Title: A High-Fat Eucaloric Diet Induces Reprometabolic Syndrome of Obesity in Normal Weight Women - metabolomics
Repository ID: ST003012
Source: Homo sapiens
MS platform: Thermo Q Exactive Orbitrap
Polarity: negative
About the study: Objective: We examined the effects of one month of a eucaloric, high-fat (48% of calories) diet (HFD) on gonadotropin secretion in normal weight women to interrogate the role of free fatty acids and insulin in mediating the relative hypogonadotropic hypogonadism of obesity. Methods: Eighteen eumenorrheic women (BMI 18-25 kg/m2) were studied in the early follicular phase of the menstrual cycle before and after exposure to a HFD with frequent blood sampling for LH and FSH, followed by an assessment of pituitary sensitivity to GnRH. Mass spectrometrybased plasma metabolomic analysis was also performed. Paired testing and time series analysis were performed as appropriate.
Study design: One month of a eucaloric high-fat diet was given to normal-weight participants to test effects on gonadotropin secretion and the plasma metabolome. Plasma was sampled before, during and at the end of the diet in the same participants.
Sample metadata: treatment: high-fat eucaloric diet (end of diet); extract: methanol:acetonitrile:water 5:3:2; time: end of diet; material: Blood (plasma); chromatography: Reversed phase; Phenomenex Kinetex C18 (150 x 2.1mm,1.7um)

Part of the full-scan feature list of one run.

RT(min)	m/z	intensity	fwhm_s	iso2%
1.77	154.883	3.5e4	4	-
1.77	94.003	3.5e4	5	-
1.77	137.071	3.2e4	4	-
1.77	257.925	3.2e4	5	-
1.77	207.942	3.2e4	5	-
1.77	286.938	3.2e4	8	-
1.77	228.932	3.1e4	2	-
1.77	216.919	2.7e4	6	-
1.78	298.943	3.2e5	2	-
1.78	413.201	2.5e5	1	-
1.78	176.983	2.4e5	8	-
1.78	131.081	2.1e5	9	-
1.78	240.161	1.1e5	3	-
1.78	512.269	8.4e4	1	-
1.78	319.195	7.2e4	1	-
1.78	141.985	6.8e4	18	-
1.78	251.096	6.8e4	2	-
1.78	411.185	6.4e4	1	-
1.78	232.966	5.0e4	5	-
1.78	256.628	4.7e4	1	-
1.78	174.067	4.3e4	5	-
1.78	197.118	4.1e4	3	-
1.78	221.958	3.9e4	8	-
1.78	188.939	3.7e4	6	-
1.78	259.155	3.5e4	1	-
1.78	123.979	3.5e4	4	-
1.78	204.970	3.4e4	2	-
1.78	126.904	3.3e4	5	-
1.78	74.960	2.8e4	2	-
1.78	300.913	2.7e4	3	-
1.78	244.971	2.6e4	5	-
1.78	170.073	2.2e5	2	-
1.78	186.055	2.1e5	1	-
1.78	155.143	1.5e5	2	-
1.78	167.019	1.4e5	3	-
1.78	174.954	1.3e5	8	-
1.78	244.908	1.3e5	2	-
1.78	246.905	1.2e5	2	-
1.78	275.169	1.2e5	2	-
1.78	142.065	9.2e4	1	-
1.78	465.250	8.9e4	1	-
1.78	257.176	8.7e4	3	-
1.78	283.192	8.6e4	2	-
1.78	511.292	7.6e4	1	-
1.78	299.063	7.1e4	3	-
1.78	232.979	5.2e4	7	-
1.78	178.962	5.1e4	7	-
1.78	125.054	4.5e4	5	-
1.78	147.055	3.4e4	4	-
1.78	258.943	3.3e4	6	-
1.78	256.927	2.9e4	2	-
1.78	273.171	2.6e4	2	-
1.79	165.091	3.9e5	3	-
1.79	199.133	3.4e5	5	-
1.79	154.946	2.3e5	9	-
1.79	240.945	1.9e5	8	-
1.79	185.096	1.7e5	1	-
1.79	138.909	1.5e5	6	-
1.79	190.954	1.3e5	7	-
1.79	194.940	1.3e5	5	-
1.79	163.967	8.8e4	7	-
1.79	230.955	8.0e4	9	-
1.79	333.211	7.9e4	1	-
1.79	171.077	6.9e4	3	-
1.79	254.961	6.3e4	8	-
1.79	235.046	6.0e4	3	-
1.79	446.292	5.9e4	2	-
1.79	211.134	5.8e4	4	-
1.79	313.079	5.4e4	2	-
1.79	194.876	4.0e4	6	-
1.79	269.176	3.6e4	2	-
1.79	279.128	3.5e4	1	-
1.79	156.066	3.2e4	6	-
1.79	192.082	2.9e4	4	-
1.79	94.982	2.8e4	3	-
1.79	92.973	2.7e4	2	-
1.80	95.979	2.0e5	9	-
1.80	213.149	2.0e5	3	-
1.80	227.041	1.8e5	3	-
1.80	215.165	1.5e5	2	-
1.80	156.920	1.4e5	6	-
1.80	159.084	1.4e5	3	-
1.80	289.185	9.9e4	2	-
1.80	178.902	8.1e4	5	-
1.80	294.620	6.2e4	1	-
1.80	595.290	5.4e4	1	-
1.80	156.004	3.0e4	7	-
1.80	253.108	1.7e5	4	-
1.80	213.025	1.4e5	3	-
1.80	282.208	1.2e5	2	-
1.80	103.039	6.9e4	24	-
1.80	197.154	4.8e4	2	-
1.80	211.170	3.9e4	2	-
1.81	76.968	2.9e5	5	-
1.81	507.224	2.6e5	3	-
1.81	399.222	1.8e5	2	-
1.81	169.159	1.4e5	3	-
1.81	269.132	8.4e4	1	-
1.81	249.153	6.9e4	1	-
1.81	347.226	6.9e4	2	-
1.81	117.045	4.3e4	7	-
1.81	92.032	4.3e4	7	-
1.81	142.982	4.0e4	10	-
1.81	104.953	3.4e4	3	-
1.81	201.149	3.3e5	4	-
1.81	157.068	3.1e5	5	-
1.81	448.308	3.0e5	2	-
1.81	235.101	1.9e5	4	-
1.81	447.135	1.6e5	2	-
1.81	395.190	1.6e5	2	-
1.81	227.165	1.5e5	3	-
1.81	229.181	1.0e5	3	-
1.81	96.976	1.0e5	5	-
1.81	116.923	1.0e5	5	-
1.81	158.118	9.7e4	3	-
1.81	219.088	6.0e4	3	-
1.81	193.090	5.7e4	4	-
1.81	117.018	3.0e4	6	-
1.82	171.138	2.9e5	3	-
1.82	93.000	1.6e5	7	-
1.82	221.085	1.4e5	4	-
1.82	412.967	8.7e4	1	-
1.82	303.200	7.4e4	2	-
1.82	217.062	8.7e4	2	-
1.82	197.191	6.8e4	3	-
1.82	96.968	5.5e4	9	-
1.82	301.079	4.9e4	5	-
1.82	338.660	4.9e4	2	-
1.83	383.987	1.8e5	2	-
1.83	206.897	1.1e5	7	-
1.83	241.181	1.1e5	4	-
1.83	348.001	9.2e4	11	-
1.83	624.315	8.6e4	8	-
1.83	256.847	7.8e4	7	-
1.83	119.060	5.5e4	6	-
1.83	257.213	5.2e4	3	-
1.83	211.206	5.0e4	2	-
1.83	145.032	4.8e4	6	-
1.83	108.044	4.4e4	8	-
1.83	216.089	4.3e4	5	-
1.83	327.094	4.1e4	2	-
1.83	219.106	3.9e4	3	-
1.83	108.005	3.8e4	3	-
1.83	135.970	3.6e5	13	-
1.83	223.101	3.3e5	4	-
1.83	87.007	2.6e5	20	-
1.83	177.095	2.5e5	3	-
1.83	71.012	2.1e5	22	-
1.83	101.023	2.0e5	20	-
1.83	144.922	2.0e5	6	-
1.83	241.057	1.7e5	2	-
1.83	237.116	1.6e5	4	-
1.83	216.853	1.5e5	9	-
1.83	161.063	1.5e5	5	-
1.83	385.984	1.3e5	1	-
1.83	143.070	1.2e5	21	-
1.83	255.196	7.5e4	3	-
1.83	74.989	7.4e4	11	-
1.83	287.063	7.3e4	3	-
1.83	192.911	6.8e4	10	-
1.83	269.628	5.7e4	2	-
1.83	337.001	4.7e4	2	-
1.83	225.222	4.5e4	1	-
1.83	327.218	4.4e4	3	-
1.83	313.239	4.4e4	2	-
1.83	285.207	4.2e4	3	-
1.83	293.178	3.7e4	2	-
1.83	180.033	3.6e4	2	-
1.84	434.991	1.7e5	3	-
1.84	116.933	1.3e5	14	-
1.84	183.175	1.1e5	4	-
1.84	380.051	1.1e5	5	-
1.84	134.957	1.1e5	2	-
1.84	105.018	1.0e5	7	-
1.84	243.197	9.5e4	4	-
1.84	116.961	6.7e4	7	-
1.84	391.027	6.2e4	3	-
1.84	213.186	6.2e4	4	-
1.84	136.990	5.7e4	6	-
1.84	317.216	5.6e4	2	-
1.84	131.070	5.3e4	8	-
1.84	99.044	5.3e4	6	-
1.84	111.044	4.9e4	6	-
1.85	162.019	1.0e5	4	-
1.85	118.917	9.9e4	8	-
1.85	343.995	9.7e4	10	-
1.85	361.063	6.4e4	2	-
1.85	89.023	3.3e5	20	-
1.85	353.032	2.6e5	3	-
1.85	163.079	1.8e5	4	-
1.85	195.905	1.8e5	7	-
1.85	355.029	1.2e5	3	-
1.85	277.034	1.1e5	3	-
1.85	416.981	9.6e4	4	-
1.85	563.075	6.1e4	1	-
1.85	451.247	4.3e4	2	-
1.86	375.053	3.1e5	5	-
1.86	381.048	2.5e5	4	-
1.86	175.062	2.3e5	4	-
1.86	164.046	2.1e5	3	-
1.86	101.059	2.0e5	26	-
1.86	436.989	1.8e5	4	-
1.86	177.077	1.7e5	3	-
1.86	383.007	1.6e5	4	-
1.86	329.047	1.6e5	5	-
1.86	184.915	1.6e5	10	-
1.86	116.923	1.4e5	5	-
1.86	357.156	1.4e5	2	-
1.86	423.028	1.3e5	4	-
1.86	185.154	1.3e5	8	-
1.86	378.996	1.2e5	5	-
1.86	102.955	9.6e4	17	-
1.86	369.045	9.4e4	3	-
1.86	122.974	9.4e4	11	-
1.86	297.037	8.6e4	5	-
1.86	113.059	7.4e4	25	-
1.86	196.946	7.2e4	7	-
1.86	117.054	7.2e4	19	-
1.86	141.066	6.4e4	3	-
1.86	121.051	3.3e5	3	-
1.86	111.019	3.1e5	3	-
1.86	321.027	3.0e5	5	-
1.86	343.140	2.9e5	2	-
1.86	152.046	2.5e5	3	-
1.86	128.034	2.3e5	20	-
1.86	72.008	2.2e5	22	-
1.86	147.067	2.0e5	3	-
1.86	323.039	2.0e5	5	-
1.86	166.061	2.0e5	3	-
1.86	140.045	1.9e5	2	-
1.86	84.008	1.9e5	3	-
1.86	100.003	1.6e5	3	-
1.86	149.046	1.4e5	2	-
1.86	126.030	1.3e5	2	-
1.86	101.034	1.3e5	4	-
1.86	154.061	1.3e5	3	-
1.86	309.062	1.2e5	5	-
1.86	122.032	1.2e5	7	-
1.86	155.045	1.2e5	2	-
1.86	482.262	1.2e5	2	-
1.86	161.046	1.1e5	2	-
1.86	151.050	1.1e5	2	-
1.86	110.023	1.1e5	5	-
1.86	135.066	1.1e5	1	-
1.86	88.003	1.1e5	3	-
1.86	141.029	1.0e5	2	-
1.86	160.051	9.8e4	6	-
1.86	193.073	9.6e4	2	-
1.86	143.045	9.2e4	15	-
1.86	85.028	9.2e4	21	-
1.86	72.992	8.9e4	2	-
1.86	191.057	8.7e4	2	-
1.86	157.061	8.4e4	5	-
1.86	173.046	8.4e4	3	-
1.86	383.061	8.1e4	4	-
1.86	262.059	7.8e4	5	-
1.86	176.082	6.9e4	6	-
1.86	180.077	6.8e4	9	-
1.86	67.029	6.3e4	13	-
1.86	263.056	6.0e4	5	-
1.86	117.045	5.6e4	1	-
1.87	95.024	4.0e5	3	-
1.87	91.002	3.2e5	21	-
1.87	297.135	3.1e5	2	-
1.87	73.028	2.2e5	42	-
1.87	209.085	1.6e5	4	-
1.87	139.050	1.6e5	3	-
1.87	138.030	1.2e5	2	-
1.87	112.039	9.9e4	5	-
1.87	120.019	9.2e4	2	-
1.87	112.050	8.5e4	6	-
1.87	169.061	8.4e4	4	-
1.87	81.044	7.6e4	5	-
1.87	115.006	7.1e4	21	-
1.87	115.014	6.6e4	3	-
1.87	107.037	5.4e4	8	-
1.87	145.051	4.1e5	7	-
1.87	353.071	2.8e5	4	-
1.87	163.062	2.7e5	3	-
1.87	357.014	2.7e5	5	-
1.87	131.035	2.3e5	2	-
1.87	71.271	2.1e5	4	-
1.87	215.165	2.0e5	4	-
1.87	134.957	2.0e5	3	-
1.87	222.071	1.9e5	4	-
1.87	521.119	1.8e5	4	-
1.87	367.087	1.7e5	5	-
1.87	87.044	1.5e5	27	-
1.87	360.066	1.4e5	8	-
1.87	223.064	1.4e5	5	-
1.87	269.212	1.3e5	6	-
1.87	111.055	1.3e5	3	-
1.87	116.931	1.2e5	14	-
1.87	360.012	1.1e5	2	-
1.87	435.020	1.1e5	4	-
1.87	263.133	1.1e5	2	-
1.87	341.001	9.1e4	4	-
1.87	279.049	8.6e4	4	-
1.87	571.096	8.5e4	3	-
1.87	120.941	8.5e4	4	-
1.87	203.056	8.3e4	4	-
1.87	445.009	7.8e4	2	-
1.87	249.116	7.1e4	5	-
1.87	99.007	6.3e4	7	-
1.87	156.998	6.2e4	18	-
1.87	151.039	6.0e4	2	-
1.87	450.994	5.7e4	4	-
1.87	397.022	5.4e4	3	-
1.88	505.233	2.9e5	2	-
1.88	382.956	2.8e5	2	-
1.88	425.131	2.5e5	3	-
1.88	384.953	2.0e5	2	-
1.88	308.067	1.9e5	5	-
1.88	194.988	1.7e5	7	-
1.88	517.270	1.6e5	2	-
1.88	243.071	1.3e5	4	-
1.88	537.239	1.2e5	1	-
1.88	74.775	1.1e5	4	-
1.88	389.069	1.1e5	5	-
1.88	426.999	1.1e5	3	-
1.88	315.182	1.0e5	5	-
1.88	65.141	9.9e4	4	-
1.88	583.257	9.5e4	2	-
1.88	269.070	9.3e4	4	-
1.88	304.071	7.7e4	4	-
1.88	142.050	7.2e4	13	-
1.88	185.082	6.2e4	10	-
1.88	461.153	4.5e4	1	-
1.88	276.054	2.9e5	5	32
1.88	243.079	1.1e5	5	-
1.88	268.072	1.1e5	4	-
1.88	381.103	8.9e4	4	-
1.88	113.023	8.6e4	15	-
1.88	289.077	8.0e4	5	-
1.88	303.092	6.8e4	3	-
1.88	134.024	6.8e4	4	-
1.89	152.967	2.7e5	4	-
1.89	76.968	1.8e5	4	-
1.89	122.024	6.8e4	13	-
1.89	281.089	3.3e5	4	-
1.89	452.279	2.3e5	6	-
1.89	182.988	2.2e5	5	-
1.89	276.058	2.0e5	4	-
1.89	222.066	1.8e5	5	-
1.89	324.094	1.7e5	3	-
1.89	569.366	1.3e5	15	-
1.89	489.147	1.2e5	3	-
1.89	734.412	1.2e5	3	-
1.89	358.014	8.3e4	4	-
1.89	361.082	6.5e4	2	-
1.89	187.097	5.5e4	3	-
1.90	136.890	4.0e5	17	-
1.90	297.065	3.2e5	3	-
1.90	115.039	2.6e5	23	-
1.90	129.055	2.5e5	23	-
1.90	551.254	2.4e5	2	-
1.90	619.290	2.2e5	2	-
1.90	99.924	2.0e5	15	-
1.90	595.495	1.9e5	6	-
1.90	780.417	1.7e5	4	-
1.90	114.935	1.6e5	4	-
1.90	92.727	1.3e5	2	-
1.90	321.174	1.2e5	2	-
1.90	512.300	1.2e5	5	-
1.90	524.300	1.0e5	1	-
1.90	595.290	9.1e4	1	-
1.90	271.229	8.5e4	8	-
1.90	794.433	8.3e4	2	-
1.90	187.062	7.2e4	5	-
1.90	254.151	7.0e4	1	-
1.90	209.004	6.9e4	6	-
1.90	389.237	6.7e4	19	-
1.90	567.351	6.4e4	7	-
1.90	184.949	6.1e4	5	-
1.90	194.103	4.8e4	5	-
1.91	248.080	3.1e5	3	-
1.91	211.046	2.9e5	2	-
1.91	135.894	1.8e5	9	-
1.91	223.028	1.6e5	3	-
1.91	169.086	1.1e5	9	-
1.91	172.062	1.1e5	3	-
1.91	253.145	8.0e4	1	-
1.91	196.901	8.0e4	4	-
1.91	664.348	7.8e4	7	-
1.91	127.039	7.7e4	22	-
1.91	155.070	7.6e4	12	-
1.91	240.946	7.2e4	5	-
1.91	183.012	6.3e4	4	-
1.91	634.337	6.2e4	8	-
1.91	243.160	2.3e5	4	-
1.91	166.040	1.3e5	2	-
1.91	255.160	1.0e5	7	-
1.91	449.256	8.2e4	4	-
1.91	108.005	5.5e4	6	-
1.91	305.161	5.0e4	5	-
1.92	138.019	2.7e5	5	-
1.92	261.026	7.5e4	4	-
1.92	101.932	5.9e4	13	-
1.92	180.077	5.4e4	2	-
1.92	100.984	5.3e4	2	-
